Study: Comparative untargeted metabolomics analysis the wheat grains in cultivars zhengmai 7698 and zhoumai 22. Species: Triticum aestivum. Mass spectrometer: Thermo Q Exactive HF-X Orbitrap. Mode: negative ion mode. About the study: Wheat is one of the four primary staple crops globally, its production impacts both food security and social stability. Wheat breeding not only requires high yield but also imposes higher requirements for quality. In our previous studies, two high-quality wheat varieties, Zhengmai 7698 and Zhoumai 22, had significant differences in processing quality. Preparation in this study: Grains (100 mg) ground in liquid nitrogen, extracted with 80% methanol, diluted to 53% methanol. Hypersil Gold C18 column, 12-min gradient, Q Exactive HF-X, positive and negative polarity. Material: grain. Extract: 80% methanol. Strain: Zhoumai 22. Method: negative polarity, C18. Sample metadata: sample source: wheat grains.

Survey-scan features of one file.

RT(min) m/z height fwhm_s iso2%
5.67 625.1932 2.3e6 6 -
5.67 699.3810 2.2e6 9 -
5.67 981.3405 2.2e6 6 -
5.67 311.1177 1.8e6 3 -
5.67 891.3089 1.3e6 2 -
5.68 154.9917 6.8e6 33 -
5.68 301.0107 5.0e6 50 -
5.68 327.1240 4.0e6 5 -
5.68 169.0072 3.4e6 23 -
5.68 427.1592 2.5e6 4 -
5.68 539.3342 2.2e6 5 -
5.68 157.0862 1.8e6 4 -
5.68 613.2297 1.7e6 8 -
5.68 581.2039 1.5e6 10 -
5.68 215.1286 1.3e6 15 -
5.69 375.1273 9.6e6 5 -
5.69 579.3395 9.1e6 7 25
5.69 265.0719 4.7e6 5 -
5.69 599.3558 3.8e6 6 -
5.69 373.2489 2.8e6 6 -
5.69 199.0583 2.7e6 4 -
5.69 128.9955 2.6e6 59 -
5.69 809.3037 2.6e6 7 -
5.69 175.0395 2.5e6 4 -
5.69 198.9819 2.4e6 41 -
5.69 284.9809 2.3e6 37 -
5.69 595.1822 2.3e6 6 -
5.69 443.1149 1.9e6 5 -
5.69 246.9833 1.8e6 20 -
5.69 160.0396 1.8e6 3 -
5.69 367.1189 1.4e6 3 -
5.70 217.1079 7.3e6 5 -
5.70 641.2258 3.3e6 5 -
5.70 583.3339 3.3e6 5 -
5.70 819.2365 3.3e6 9 -
5.70 137.0962 3.2e6 5 -
5.70 495.2451 3.0e6 7 -
5.70 165.0550 3.0e6 5 -
5.70 329.1231 2.9e6 8 -
5.70 603.3007 2.5e6 9 -
5.70 547.2767 2.1e6 16 -
5.70 777.2264 2.0e6 8 -
5.70 181.0864 1.8e6 6 -
5.70 431.3129 1.7e6 9 -
5.70 837.2998 1.3e6 4 -
5.71 537.3292 9.8e6 12 -
5.71 139.0755 9.3e6 4 -
5.71 429.1769 7.2e6 5 -
5.71 499.1828 4.2e6 5 -
5.71 207.0046 3.6e6 16 -
5.71 361.2237 2.9e6 11 -
5.71 273.0354 2.3e6 4 -
5.71 239.0900 2.2e6 3 -
5.71 591.2457 2.2e6 6 -
5.71 433.1334 1.8e6 6 -
5.71 435.2247 1.7e6 19 -
5.71 497.2017 1.5e6 3 -
5.71 287.0538 1.5e6 4 -
5.71 451.1590 1.5e6 3 -
5.71 209.0790 1.3e6 2 -
5.72 301.0720 9.9e6 4 -
5.72 363.0272 2.9e6 59 -
5.72 695.3507 2.4e6 15 -
5.72 387.2028 2.2e6 17 -
5.72 251.0537 1.7e6 3 -
5.72 121.0648 1.7e6 4 -
5.72 807.2883 1.5e6 4 -
5.72 607.2405 1.4e6 2 -
5.73 341.1025 9.8e6 4 -
5.73 144.0445 7.3e6 4 -
5.73 475.2188 6.5e6 5 -
5.73 349.0116 5.1e6 56 -
5.73 415.1975 3.7e6 8 -
5.73 151.1120 3.1e6 4 -
5.73 135.0805 2.2e6 4 -
5.73 611.2141 1.8e6 3 -
5.73 461.2403 1.5e6 6 -
5.73 453.0807 1.5e6 3 -
5.74 263.0902 4.1e6 4 -
5.74 200.1288 2.8e6 4 -
5.74 299.1501 2.2e6 6 -
5.74 193.0868 1.8e6 3 -
5.74 358.2237 1.6e6 5 -
5.74 419.2295 1.5e6 3 -
5.74 581.3186 1.4e6 5 -
5.74 579.1878 1.4e6 4 -
5.75 309.1323 4.1e6 4 -
5.75 225.0075 3.6e6 6 -
5.75 303.0270 2.9e6 32 -
5.75 135.0053 1.9e6 47 -
5.75 531.2457 1.9e6 4 -
5.76 244.9852 9.2e6 9 -
5.76 220.9840 6.2e6 46 -
5.76 182.9869 6.1e6 38 -
5.76 223.0610 5.4e6 5 -
5.76 241.1081 2.7e6 5 -
5.76 203.1285 2.5e6 6 -
5.76 207.0297 2.0e6 4 -
5.76 437.2031 1.7e6 4 -
5.76 457.2082 1.6e6 11 -
5.77 116.9946 8.6e6 52 -
5.77 305.0229 6.3e6 31 -
5.77 171.0656 5.5e6 4 -
5.77 279.0910 5.1e6 8 -
5.77 319.1400 3.8e6 5 -
5.77 127.0754 3.2e6 4 -
5.77 191.0126 1.9e6 50 -
5.77 227.0130 1.9e6 39 -
5.77 539.2707 1.3e6 3 -
5.78 170.9867 8.0e6 38 -
5.78 621.2196 7.2e6 4 -
5.78 359.2078 5.1e6 14 -
5.78 202.9931 4.6e6 47 -
5.78 393.2135 3.1e6 8 -
5.78 271.1553 3.0e6 8 -
5.78 371.0776 2.7e6 5 -
5.78 695.4022 2.2e6 5 -
5.78 1252.8747 2.0e6 4 -
5.78 147.0054 2.0e6 36 -
5.78 231.1236 1.8e6 4 -
5.78 691.4074 1.8e6 4 -
5.78 463.2559 1.6e6 10 -
5.79 681.3711 8.5e6 11 -
5.79 230.9885 7.9e6 13 -
5.79 679.3555 7.6e6 14 -
5.79 289.0109 5.9e6 42 -
5.79 178.9920 5.5e6 33 -
5.79 767.3716 4.2e6 19 -
5.79 534.3007 4.0e6 18 -
5.79 723.3818 3.8e6 18 -
5.79 190.9925 3.6e6 37 -
5.79 411.2008 3.6e6 12 -
5.79 325.1083 2.8e6 5 -
5.79 1271.8816 2.6e6 4 -
5.79 331.1188 2.0e6 4 -
5.79 552.3117 1.6e6 21 -
5.80 197.0025 4.8e6 53 -
5.80 265.1057 4.4e6 8 -
5.80 198.9981 4.3e6 23 -
5.80 253.0100 3.2e6 46 -
5.80 287.0322 2.8e6 31 -
5.80 161.0013 1.6e6 28 -
5.80 493.2296 1.5e6 4 -
5.80 1253.5429 1.3e6 3 -
5.81 276.9916 8.9e6 25 -
5.81 133.0649 3.8e6 5 -
5.81 175.0969 2.8e6 4 -
5.81 355.0843 1.6e6 5 -
5.81 375.1663 7.0e6 4 -
5.81 234.9996 4.3e6 43 -
5.81 263.1289 2.7e6 4 -
5.81 395.0341 2.2e6 45 -
5.81 373.0882 1.7e6 3 -
5.81 509.2606 1.6e6 6 -
5.81 210.9821 1.5e6 32 -
5.82 307.1165 6.4e6 5 -
5.82 195.1386 6.0e6 4 -
5.82 381.0179 4.1e6 64 -
5.82 677.3398 3.4e6 22 -
5.82 577.3237 3.4e6 19 -
5.82 138.0187 3.0e6 4 -
5.82 335.0334 2.8e6 33 -
5.82 260.9796 2.5e6 39 -
5.82 173.0020 2.4e6 53 -
5.82 193.0079 2.3e6 30 -
5.82 721.3663 2.2e6 22 -
5.82 356.2081 2.2e6 4 -
5.82 405.2133 1.5e6 3 -
5.82 393.2756 1.4e6 4 -
5.83 333.1557 2.9e6 3 -
5.83 179.0118 2.3e6 49 -
5.83 213.0138 1.9e6 29 -
5.83 766.3599 1.4e6 5 -
5.83 279.0260 1.3e6 19 -
5.84 214.9933 6.6e6 43 -
5.84 248.9793 6.2e6 5 -
5.84 201.1128 5.0e6 5 -
5.84 883.2290 4.4e6 5 -
5.84 345.0544 4.1e6 5 -
5.84 315.0272 2.9e6 36 -
5.84 185.0023 2.5e6 47 -
5.84 271.0502 2.4e6 4 -
5.84 413.0426 2.4e6 5 -
5.84 169.0863 2.2e6 3 -
5.84 419.1669 1.8e6 2 -
5.84 203.0127 1.7e6 32 -
5.84 481.0309 1.6e6 4 -
5.85 231.0048 5.6e6 25 -
5.85 693.3344 1.3e6 14 -
5.85 296.9809 1.3e6 4 -
5.86 337.0293 5.9e6 29 -
5.86 321.0172 5.7e6 41 -
5.86 210.9987 5.4e6 25 -
5.86 377.2809 4.2e6 6 -
5.86 581.3553 3.3e6 8 -
5.86 765.3563 2.8e6 18 -
5.86 169.1227 2.6e6 3 -
5.86 319.0385 2.5e6 25 -
5.86 341.1099 1.6e6 5 -
5.86 625.3450 1.5e6 4 -
5.86 459.1303 1.3e6 2 -
5.87 319.0013 6.2e6 52 -
5.87 393.2875 4.8e6 8 -
5.87 239.0899 3.7e6 4 -
5.87 304.9856 3.5e6 57 -
5.87 443.1352 1.9e6 4 -
5.87 229.1080 1.9e6 7 -
5.87 407.2672 1.9e6 20 -
5.87 605.2249 1.7e6 3 -
5.87 433.2453 1.4e6 4 -
5.87 271.1166 1.4e6 3 -
5.87 465.2709 1.4e6 5 -
5.87 433.0319 1.4e6 16 -
5.88 341.1970 4.9e6 19 -
5.88 221.0033 3.2e6 45 -
5.88 253.1445 2.8e6 9 -
5.88 361.1872 2.3e6 5 -
5.88 413.1244 1.6e6 4 -
5.89 769.3873 6.2e6 9 -
5.89 495.2446 2.1e6 6 -
5.89 493.0331 1.3e6 12 -
5.89 497.0080 1.3e6 6 -
5.90 373.1869 9.9e6 5 -
5.90 224.9954 7.2e6 17 -
5.91 214.1445 8.9e6 4 -
5.91 365.0237 4.4e6 40 -
5.91 539.3445 4.0e6 7 -
5.91 173.1176 3.6e6 4 -
5.91 725.3975 3.5e6 11 -
5.91 441.1748 2.7e6 4 -
5.91 183.0041 2.5e6 5 -
5.91 241.1079 2.3e6 4 -
5.91 143.0704 1.9e6 2 -
5.91 237.0149 1.9e6 41 -
5.91 272.9801 1.5e6 12 -
5.91 289.1060 1.4e6 2 -
5.91 137.0009 1.3e6 4 -
5.91 791.3696 1.3e6 3 -
5.92 228.9896 9.5e6 20 -
5.92 675.3218 7.3e6 8 -
5.92 341.1023 6.6e6 4 -
5.92 245.0033 4.9e6 36 -
5.92 631.3318 4.6e6 7 -
5.92 367.0020 4.5e6 67 -
5.92 140.9947 3.5e6 41 -
5.92 205.0085 3.4e6 39 -
5.92 525.1977 3.3e6 4 -
5.92 285.0163 3.3e6 44 -
5.92 743.3100 2.9e6 7 -
5.92 409.2710 2.9e6 6 -
5.92 269.1396 2.8e6 5 -
5.92 399.1088 2.2e6 3 -
5.92 217.0086 2.1e6 44 -
5.92 457.2428 1.7e6 4 -
5.92 267.0259 1.4e6 31 -
5.92 451.2189 1.4e6 4 -
5.93 262.9762 8.5e6 4 -
5.93 683.3866 6.9e6 8 -
5.93 196.9837 6.0e6 4 -
5.93 333.0175 5.7e6 40 -
5.93 336.9924 5.3e6 46 -
5.93 353.0240 5.2e6 33 -
5.93 166.9919 4.6e6 31 -
5.93 212.9985 4.5e6 11 -
5.93 265.0103 3.9e6 45 -
5.93 277.1081 3.7e6 5 -
5.93 277.0101 3.6e6 37 -
5.93 273.1709 3.3e6 6 -
5.93 285.0769 2.7e6 3 -
5.93 609.3496 2.6e6 6 -
5.93 673.3060 2.5e6 5 -
5.93 427.0404 1.8e6 33 -
5.93 261.1860 1.8e6 3 -
5.93 335.1714 1.8e6 4 -
5.93 505.0326 1.8e6 22 -
5.93 501.0183 1.7e6 70 -
5.93 459.0472 1.6e6 19 -
5.93 661.3448 1.6e6 8 -
5.93 465.0382 1.4e6 8 -
5.93 621.3139 1.4e6 14 -
5.94 283.0010 5.9e6 49 -
5.94 387.2392 5.3e6 17 -
5.94 208.9838 5.1e6 10 -
5.94 375.2652 4.5e6 5 -
5.94 219.0044 4.1e6 25 -
5.94 199.0971 4.0e6 4 -
5.94 439.2810 2.8e6 4 -
5.94 483.0277 1.8e6 66 -
5.94 291.0259 1.8e6 11 -
5.94 235.0192 1.5e6 33 -
5.94 357.1921 1.5e6 19 -
5.95 242.9863 8.1e6 24 -
5.95 221.0791 3.5e6 4 -
5.95 155.1069 2.0e6 4 -
5.95 227.1287 1.7e6 5 -
5.95 259.0195 1.7e6 32 -
5.96 375.2759 6.6e6 11 -
5.96 397.0301 3.5e6 37 -
5.96 286.9765 2.7e6 5 -
5.96 347.0330 2.1e6 38 -
5.96 321.1556 2.1e6 2 -
5.96 768.3753 1.7e6 5 -
5.96 344.9810 1.7e6 15 -
5.96 379.0393 1.6e6 29 -
5.96 635.3272 1.6e6 3 -
5.96 575.3071 1.5e6 11 -
5.96 511.0234 1.4e6 6 -
5.97 773.3583 5.1e6 6 -
5.97 419.2655 4.7e6 15 -
5.97 729.3683 3.7e6 6 -
5.97 351.0447 2.1e6 23 -
5.97 519.0105 1.4e6 9 -
5.98 463.2189 4.8e6 5 -
5.98 431.0150 4.1e6 56 -
5.98 587.3057 3.1e6 18 -
5.98 531.2813 3.0e6 26 -
5.98 366.9837 1.6e6 55 -
5.98 245.0205 1.6e6 10 -
5.98 393.2750 1.6e6 6 -
5.99 355.0201 8.9e6 30 -
5.99 307.0013 7.0e6 48 -
5.99 387.0266 6.5e6 26 -
5.99 383.0145 6.4e6 40 -
5.99 401.0050 6.3e6 42 -
5.99 565.3234 5.6e6 8 -
5.99 771.3432 4.8e6 5 -
5.99 213.1129 4.6e6 4 -
5.99 399.0082 4.6e6 67 -
5.99 146.9865 4.4e6 50 -
5.99 151.1119 4.2e6 4 -
5.99 369.0354 4.1e6 26 -
5.99 727.3531 3.9e6 7 -
5.99 267.1238 3.1e6 5 -
5.99 243.0054 3.0e6 47 -
5.99 317.0225 2.8e6 40 -
5.99 249.0152 2.7e6 37 -
5.99 213.0740 2.3e6 2 -
5.99 174.9976 2.2e6 8 -
5.99 367.0394 1.8e6 25 -
5.99 301.2021 1.6e6 8 -
5.99 533.0266 1.5e6 9 -
5.99 585.2905 1.5e6 11 -
5.99 490.9971 1.3e6 4 -
6.00 339.0077 9.4e6 36 -
6.00 236.9953 8.3e6 24 -
6.00 351.0082 7.7e6 38 -
6.00 216.9888 6.2e6 31 -
6.00 279.0063 6.0e6 42 -
6.00 368.9987 5.9e6 45 -
6.00 252.9904 5.6e6 36 -
6.00 232.9841 5.5e6 39 -
6.00 222.9993 5.4e6 42 -
6.00 206.9878 5.1e6 13 -
6.00 605.3186 5.0e6 11 -
6.00 263.0115 4.2e6 28 -
6.00 271.0613 4.2e6 4 -
6.00 463.0221 4.1e6 42 -
6.00 413.0247 4.1e6 50 -
6.00 347.0135 3.9e6 45 -
6.00 437.1818 3.5e6 7 -
6.00 309.0163 3.0e6 38 -
6.00 352.9861 2.7e6 77 -
6.00 477.0377 2.3e6 43 -
6.00 509.0440 1.7e6 20 -
6.00 523.0228 1.7e6 33 -
6.00 441.2473 1.6e6 6 -
6.00 421.0309 1.6e6 8 -
6.00 839.3307 1.4e6 3 -
6.01 267.0061 4.7e6 43 -
6.01 288.9914 4.1e6 44 -
6.01 386.9896 3.2e6 51 -
6.01 417.0366 2.3e6 39 -
6.01 413.2165 2.2e6 6 -
6.01 583.3103 1.8e6 4 -
6.01 444.9947 1.7e6 18 -
6.01 322.9776 1.5e6 5 -
6.02 281.1759 2.3e6 4 -
6.02 251.0925 1.7e6 2 -
6.02 231.1599 1.6e6 4 -
6.02 303.2177 1.5e6 6 -
6.03 248.9955 7.2e6 26 -
6.03 236.0960 3.7e6 4 -
6.03 385.0302 2.9e6 41 -
6.03 251.0112 2.9e6 29 -
6.03 541.0133 1.6e6 7 -
6.04 254.9862 6.9e6 26 -
6.04 223.0948 5.1e6 4 -
6.04 271.0007 4.7e6 42 -
6.04 489.2705 1.5e6 5 -
6.05 296.9971 9.5e6 32 -
6.05 262.9946 6.5e6 42 -
6.05 659.3270 6.1e6 5 -
6.05 260.9963 5.4e6 29 -
6.05 294.9821 4.9e6 8 -
6.05 238.9941 4.8e6 37 -
6.05 289.1659 3.4e6 4 -
6.05 384.9927 3.3e6 63 -
6.05 727.3139 2.6e6 5 -
6.05 731.3477 2.1e6 6 -
6.05 527.0348 2.1e6 43 -
